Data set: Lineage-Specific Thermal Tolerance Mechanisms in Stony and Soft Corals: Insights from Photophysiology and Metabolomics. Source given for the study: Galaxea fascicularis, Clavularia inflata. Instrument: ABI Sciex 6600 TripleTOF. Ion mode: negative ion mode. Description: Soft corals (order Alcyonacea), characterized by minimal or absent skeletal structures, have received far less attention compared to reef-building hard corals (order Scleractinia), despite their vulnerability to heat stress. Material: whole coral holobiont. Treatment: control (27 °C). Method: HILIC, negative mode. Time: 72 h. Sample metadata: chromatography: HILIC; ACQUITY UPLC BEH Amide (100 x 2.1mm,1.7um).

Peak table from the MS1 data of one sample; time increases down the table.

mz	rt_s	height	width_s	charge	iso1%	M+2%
234.0415	80	3.3e3	22	-	-	-
481.2549	80	2.6e3	6	-	-	-
303.1595	81	1.3e4	14	-	-	-
166.0504	81	8.8e3	26	-	-	-
226.0296	81	7.7e3	46	-	-	-
195.1022	81	6.2e3	15	-	-	-
283.1903	81	5.9e3	13	-	-	-
355.2477	81	4.2e3	8	-	-	-
745.4994	81	3.6e3	10	-	-	-
95.0135	81	3.5e3	42	-	-	-
191.1072	81	3.1e3	26	-	-	-
81.0346	81	2.6e3	9	-	-	-
159.0297	81	2.3e3	8	-	-	-
97.0294	81	2.9e4	55	-	-	-
407.2548	81	2.3e4	15	1	24	-
217.0295	81	1.7e4	43	-	-	-
287.1647	81	7.6e3	12	-	-	-
160.0612	81	5.2e3	45	-	-	-
747.5141	81	4.9e3	14	-	-	-
98.0266	81	4.8e3	35	-	-	-
776.5596	81	4.2e3	17	-	-	-
257.0522	81	3.9e3	13	-	-	-
225.1122	81	3.1e3	18	-	-	-
313.1799	82	1.6e4	9	1	18	-
122.9754	82	1.1e4	54	-	-	-
115.0398	82	9.7e3	56	-	-	-
71.0138	82	7.7e3	45	-	-	-
347.2219	82	6.0e3	6	-	-	-
343.1610	82	5.8e3	16	-	-	-
131.0347	82	2.8e3	6	-	-	-
177.1280	82	2.3e3	6	-	-	-
99.0087	83	1.1e4	37	-	-	-
269.1910	83	9.6e3	10	-	-	-
412.1963	83	4.1e3	16	-	-	-
83.0137	83	4.0e3	56	-	-	-
779.5707	83	3.8e3	28	-	-	-
223.0278	83	3.5e3	92	-	-	-
834.5902	83	2.8e3	7	-	-	-
341.0842	83	2.8e4	27	1	17	16
187.0244	83	2.3e4	37	-	-	-
397.1855	83	1.8e4	13	1	21	-
193.0867	83	1.1e4	13	-	-	-
392.2122	83	9.9e3	24	-	-	-
270.9763	83	8.4e3	33	-	-	-
460.1801	83	6.1e3	12	-	-	-
112.0400	83	5.3e3	28	-	-	-
205.0863	83	5.1e3	12	-	-	-
171.0658	83	4.3e3	14	-	-	-
85.0294	83	3.9e3	15	-	-	-
271.1695	83	3.4e3	11	-	-	-
661.3391	83	3.2e3	5	-	-	-
279.1596	83	2.5e3	8	-	-	-
149.0969	83	2.5e3	11	-	-	-
310.0595	83	2.4e3	11	-	-	-
207.9932	83	2.3e3	6	-	-	-
223.0970	84	1.7e4	9	-	-	-
350.2048	84	1.5e4	24	-	-	-
903.5498	84	9.6e3	27	1	55	35
403.1654	84	4.4e3	12	-	-	-
868.4875	84	4.1e3	7	-	-	-
385.2142	84	3.8e3	5	-	-	-
377.1570	84	3.7e3	54	-	-	-
754.5666	84	3.2e3	10	-	-	-
245.1908	84	2.6e3	3	-	-	-
179.1072	84	2.4e3	5	-	-	-
863.4884	84	2.4e3	5	-	-	-
862.5791	85	1.5e4	5	1	50	19
219.1022	85	1.1e4	28	-	-	-
849.5700	85	5.6e3	5	-	-	-
818.5697	85	4.8e3	6	-	-	-
285.1857	85	2.7e3	22	-	-	-
206.1304	85	2.5e3	5	-	-	-
237.1127	85	3.1e4	12	1	16	-
796.5556	85	1.9e4	9	1	51	18
784.5133	85	1.0e4	7	1	50	-
854.5669	85	4.4e3	4	-	-	-
878.6016	85	4.1e3	8	-	-	-
906.6320	85	2.8e3	5	-	-	-
375.2164	86	2.8e4	47	1	26	-
329.1752	86	1.9e4	28	1	24	-
283.1550	86	7.5e3	7	-	-	-
395.1712	86	7.2e3	16	-	-	-
469.2407	86	5.2e3	12	-	-	-
311.1673	86	5.1e3	13	-	-	-
417.1759	86	4.7e3	7	-	-	-
808.5559	86	4.5e3	7	-	-	-
286.0920	86	3.9e3	12	-	-	-
496.2541	86	3.5e3	9	-	-	-
594.2900	86	3.1e3	7	-	-	-
675.3478	86	2.9e3	4	-	-	-
322.0691	87	2.2e4	16	1	17	39
349.0882	87	2.1e4	16	1	22	-
268.0820	87	1.2e4	16	-	-	-
848.5620	87	8.9e3	6	-	-	-
487.2547	87	8.5e3	10	-	-	-
626.3173	87	8.2e3	9	1	53	-
399.1678	87	4.6e3	12	-	-	-
821.5093	87	3.0e3	5	-	-	-
623.3272	88	2.8e4	7	1	37	15
563.3216	88	1.7e4	10	1	37	-
621.2986	88	1.5e4	7	1	42	-
599.2980	88	1.1e4	9	-	-	-
811.5375	88	1.1e4	3	-	-	-
267.1457	88	6.7e3	33	-	-	-
840.5505	88	5.8e3	5	-	-	-
1043.5727	88	5.5e3	10	1	67	45
387.0968	88	4.0e3	20	-	-	-
273.0716	88	3.0e3	5	-	-	-
603.3452	88	2.5e3	3	-	-	-
601.3062	88	9.1e3	10	1	33	-
1069.5825	88	7.9e3	8	1	63	-
441.2089	88	7.3e3	10	-	-	-
458.2364	88	3.9e3	16	-	-	-
369.1720	88	2.8e3	5	-	-	-
114.9358	89	1.1e4	74	-	-	-
708.5022	89	9.8e3	8	1	55	-
744.4824	89	3.5e3	9	-	-	-
392.1531	89	3.5e3	4	-	-	-
149.9863	89	2.9e3	36	-	-	-
255.9863	89	2.6e3	5	-	-	-
257.0761	89	2.4e3	6	-	-	-
390.1025	90	5.2e3	6	-	-	-
216.0360	90	4.2e3	47	-	-	-
147.0116	90	2.9e3	6	-	-	-
218.0123	90	7.4e3	9	-	-	-
819.4851	90	7.3e3	11	-	-	-
578.3132	90	4.0e3	7	-	-	-
793.5320	90	3.7e3	3	-	-	-
684.2707	90	2.7e3	14	-	-	-
389.1961	91	1.5e4	45	1	29	-
281.0076	91	8.2e3	9	-	-	-
817.4726	91	4.2e3	9	-	-	-
594.3116	91	3.5e3	5	-	-	-
175.0079	92	1.8e4	12	-	-	-
1022.5620	92	9.7e3	22	-	-	-
253.9889	92	7.3e3	10	-	-	-
292.0670	92	5.8e3	24	-	-	-
267.1229	92	4.9e3	7	-	-	-
361.1643	92	4.0e3	49	-	-	-
1063.5735	92	3.7e3	14	-	-	-
533.2737	92	2.9e3	7	-	-	-
183.0041	92	2.3e3	12	-	-	-
551.3408	92	3.1e4	9	1	26	-
283.0665	92	2.1e4	18	1	15	-
554.3117	92	1.6e4	9	-	-	-
551.2834	92	9.8e3	12	-	-	-
595.3297	92	9.2e3	6	-	-	-
515.3169	92	8.4e3	9	1	33	-
828.5929	92	7.6e3	3	-	-	-
429.0525	92	6.0e3	34	-	-	-
274.0550	92	5.6e3	15	-	-	-
791.5453	92	4.1e3	11	-	-	-
322.0238	92	3.9e3	5	-	-	-
921.5618	92	2.6e3	11	-	-	-
307.0332	92	2.5e3	4	-	-	-
143.1078	92	2.5e3	6	-	-	-
999.5711	92	2.4e3	5	-	-	-
527.2926	93	2.6e4	9	1	26	28
523.2566	93	2.4e4	12	-	-	-
655.3317	93	1.0e4	26	1	34	-
397.1402	93	4.5e3	20	-	-	-
277.2151	93	3.4e3	7	-	-	-
271.0562	93	3.4e3	7	-	-	-
235.0959	93	3.2e3	25	-	-	-
253.0930	94	3.0e4	10	1	10	-
525.2776	94	2.8e4	10	-	-	-
103.0035	94	2.8e4	17	-	-	-
593.3123	94	1.1e4	7	-	-	-
1035.5509	94	9.6e3	25	-	-	-
558.2918	94	9.5e3	12	1	58	-
75.0086	94	4.7e3	28	-	-	-
608.3045	94	3.3e3	3	-	-	-
485.3606	94	2.9e3	7	-	-	-
549.3209	94	3.0e4	8	1	34	-
487.2882	94	1.5e4	9	1	29	-
552.2975	94	1.5e4	9	1	42	-
387.2507	94	9.1e3	6	-	-	-
895.5760	94	8.0e3	4	-	-	-
1023.5761	94	6.0e3	9	1	54	-
893.5614	94	4.6e3	5	-	-	-
364.1122	94	4.3e3	7	-	-	-
610.3198	94	3.5e3	9	-	-	-
685.3052	94	3.3e3	6	-	-	-
679.3662	94	2.8e3	4	-	-	-
321.2055	94	2.5e3	4	-	-	-
1021.5585	95	2.0e4	26	-	-	-
419.2548	95	1.3e4	6	-	-	-
847.5182	95	1.0e4	5	1	60	-
845.5041	95	9.2e3	8	1	50	-
591.2942	95	4.6e3	7	-	-	-
421.2531	95	3.9e3	5	-	-	-
653.3155	95	3.8e3	18	-	-	-
524.2752	96	2.4e4	33	-	-	-
243.0175	96	2.4e4	20	-	-	-
699.3599	96	2.1e4	16	-	-	-
1061.5659	96	1.5e4	16	1	55	-
521.2510	96	1.4e4	9	1	37	-
526.2823	96	9.7e3	13	-	-	-
439.1955	96	7.1e3	16	-	-	-
273.2214	96	5.4e3	6	-	-	-
